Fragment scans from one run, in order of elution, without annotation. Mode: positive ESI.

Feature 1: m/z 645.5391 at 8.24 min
      m/z     int %
 321.2407        29
 323.2586        51
 324.2598        14
 377.2692        37
 391.2812        28
 405.2956        13
 406.3017        12
 419.3114        13
 433.3295        16
 447.3462       100
 448.3431        29
 449.3484        14
 643.5405        26

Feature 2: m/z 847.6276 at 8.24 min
      m/z     int %
 309.1349         1
 311.1411         1
 313.1605         1
 559.4777         1
 845.6143         1
 847.6282       100

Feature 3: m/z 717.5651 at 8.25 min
      m/z     int %
 683.5576         2
 684.5651         2
 714.5806         1
 717.5649       100

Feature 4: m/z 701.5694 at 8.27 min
      m/z     int %
 489.3971         2
 501.3911         4
 505.3789         2
 699.5584         6
 701.5712       100

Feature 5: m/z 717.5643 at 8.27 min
      m/z     int %
 433.3211         1
 434.3396         1
 683.5682         1
 714.5776         1
 715.5516         1
 717.5642       100

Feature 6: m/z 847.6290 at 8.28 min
      m/z     int %
 845.4446         1
 847.6281       100

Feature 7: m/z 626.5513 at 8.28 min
      m/z     int %
 149.1315         3
 153.1267         4
 163.1483         4
 167.1429         3
 170.1545         3
 171.1379         2
 177.1610         3
 181.1570         5
 191.1736         2
 195.1762         4
 199.1679         2
 209.1934         3
 213.1803         2
 233.2283         2
 247.2438         8
 251.2333         3
 265.2491         7
 266.2558         2
 283.2625         4
 284.2665         2
 341.2857         2
 427.3758         2
 428.3889       100
 429.3921        30
 430.3977         5
 623.5039        19
 624.5035        12
 626.5485         4

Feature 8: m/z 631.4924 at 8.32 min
      m/z     int %
 195.1001         2
 253.1419         2
 428.3900         2
 447.3460         3
 448.3458         5
 629.5371         3
 631.4918       100

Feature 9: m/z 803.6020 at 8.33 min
      m/z     int %
 713.6368         1
 801.4011         1
 801.6565         1
 803.6031       100

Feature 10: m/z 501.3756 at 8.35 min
      m/z     int %
 309.1658         5
 501.3743       100

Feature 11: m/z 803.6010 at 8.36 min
      m/z     int %
 391.2835         1
 605.4362         1
 803.6001       100

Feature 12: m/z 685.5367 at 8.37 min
      m/z     int %
 391.2786         9
 392.2767         4
 473.3575         3
 487.3740        37
 488.3775        11
 489.3835         4
 501.3932         6
 503.4070         3
 682.5590         9
 683.5701        16
 685.5377       100

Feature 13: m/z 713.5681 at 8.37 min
      m/z     int %
 303.2311         6
 433.3314        10
 501.3904        26
 502.3976         7
 515.4094        14
 516.4153         7
 713.5679       100

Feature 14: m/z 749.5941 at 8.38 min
      m/z     int %
 307.1518         4
 551.4294        31
 552.4338         9
 746.5538        18
 747.5714         8
 747.6050        10
 749.5897       100

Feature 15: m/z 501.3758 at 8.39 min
      m/z     int %
 501.2860         5
 501.3750       100

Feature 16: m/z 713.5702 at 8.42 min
      m/z     int %
 303.2323         4
 501.3931        28
 502.3948         9
 515.4092        24
 516.4073         4
 713.5693       100

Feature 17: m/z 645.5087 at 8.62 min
      m/z     int %
 221.1513         2
 447.3430         7
 448.3481         3
 449.3497         2
 643.5462         1
 645.5085       100

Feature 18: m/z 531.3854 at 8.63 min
      m/z     int %
 197.0760         4
 529.3661         4
 529.4140         3
 531.3865       100

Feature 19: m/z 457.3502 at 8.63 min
      m/z     int %
 197.0776         4
 221.1153         4
 237.1098         5
 239.1226         4
 455.2298         4
 455.3278         4
 457.3492       100

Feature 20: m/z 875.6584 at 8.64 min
      m/z     int %
 677.4973        18
 678.5040        10
 679.4962         1
 873.6478         3
 875.6594       100

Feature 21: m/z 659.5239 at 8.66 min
      m/z     int %
 223.0955         1
 335.2181         2
 336.2194         1
 363.2498         4
 364.2529         1
 391.2833         2
 405.3060         1
 406.3064         1
 419.3173         1
 433.3299         2
 447.3502         1
 448.3451         1
 461.3613        12
 462.3649         5
 463.3732         2
 475.3843         1
 476.3763         1
 489.3886         2
 617.4774         2
 618.4794         1
 656.5962         1
 657.5522         1
 657.5870         1
 659.5239       100

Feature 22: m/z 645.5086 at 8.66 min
      m/z     int %
 221.1510         1
 447.3453         6
 448.3486         1
 643.5495         1
 645.5086       100

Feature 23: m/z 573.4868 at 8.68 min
      m/z     int %
 209.0849         2
 235.1257         2
 237.1100         2
 245.2261         2
 380.3855         2
 531.4362         4
 571.4334         2
 573.4869       100

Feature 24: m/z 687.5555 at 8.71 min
      m/z     int %
 251.1621         1
 347.2939         1
 363.2512        19
 364.2558         4
 365.2607         1
 391.2812         1
 461.3592         2
 462.3664         1
 475.3792         2
 476.3796         1
 489.3930         5
 490.3966         2
 645.5053         1
 685.4362         1
 685.5419         1
 687.5558       100

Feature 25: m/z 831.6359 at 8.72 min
      m/z     int %
 633.4708        25
 634.4794        12
 635.4753         1
 827.6361         1
 828.6285         1
 829.6573         2
 829.7216         1
 831.6339       100

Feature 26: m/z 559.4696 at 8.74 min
      m/z     int %
 211.0972         7
 237.1109         8
 313.1672         8
 557.4892         9
 559.4720       100

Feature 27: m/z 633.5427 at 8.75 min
      m/z     int %
 166.1500        36
 197.0780        23
 225.1880        24
 255.1194        23
 309.2433        48
 631.4623        41
 631.5402        25
 633.5437       100

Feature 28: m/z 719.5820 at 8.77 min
      m/z     int %
 237.1100         2
 240.2319         3
 282.2848         3
 521.4178        33
 522.4218        15
 523.4214         2
 683.5553         3
 716.5837         8
 717.5880         6
 719.5792       100

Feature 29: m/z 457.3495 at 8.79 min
      m/z     int %
 181.0842         6
 255.1162         6
 267.1162         5
 455.2302         5
 457.3505       100

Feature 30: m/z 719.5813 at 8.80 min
      m/z     int %
 240.2344         3
 258.2419         1
 263.2386         1
 268.2632         4
 269.2708         2
 282.2778         3
 283.2839         2
 433.3244         3
 434.3319         4
 507.4027         2
 521.4179        45
 522.4236        13
 523.4232         2
 716.5947         9
 717.5953         3
 719.5814       100

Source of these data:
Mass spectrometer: maXis
Material: synthetic acyl ester mixture with fatty acid C12:1
Run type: standard
Method: LC-MS/MS, maXis Q-ToF, positive mode
Data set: Synthetic mixtures of acyl esters
MassIVE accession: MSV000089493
